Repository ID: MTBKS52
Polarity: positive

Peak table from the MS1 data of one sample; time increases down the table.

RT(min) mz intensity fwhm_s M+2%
13.92 635.626 1.1e1 4 -
13.93 112.521 4.9e1 7 -
13.93 195.993 3.0e1 4 -
13.94 112.525 4.2e1 4 -
13.94 158.988 1.3e1 6 -
13.94 101.512 1.2e1 10 -
13.94 525.548 6.1e0 6 -
13.95 142.985 2.3e1 4 -
13.95 464.408 1.5e1 3 -
13.96 111.523 7.5e1 4 -
13.96 545.502 7.7e0 4 -
13.97 159.973 5.8e0 5 -
13.98 186.980 7.7e1 6 -
13.98 478.436 2.0e1 4 -
13.99 141.002 5.1e1 9 -
13.99 110.021 5.0e1 5 -
14.00 494.440 1.2e1 4 -
14.00 126.972 8.1e0 5 -
14.01 195.998 3.5e1 3 -
14.01 450.395 1.3e1 4 -
14.01 558.486 7.6e0 6 -
14.01 615.528 5.6e0 4 -
14.02 101.072 3.5e1 7 -
14.02 399.278 1.1e1 6 -
14.03 188.972 1.7e1 5 -
14.03 541.540 6.9e0 4 -
14.04 254.921 1.1e1 5 -
14.04 621.615 9.0e0 5 -
14.04 102.033 7.4e0 4 -
14.04 139.990 5.6e1 10 -
14.04 113.022 4.8e1 5 -
14.04 284.903 2.9e1 4 -
14.05 566.570 1.9e1 3 -
14.05 101.011 1.1e1 6 -
14.06 494.476 1.4e1 4 -
14.07 100.511 7.0e1 15 -
14.08 492.422 1.3e1 2 -
14.08 637.722 5.1e0 4 -
14.09 544.448 1.0e1 6 -
14.10 138.984 9.5e0 5 -
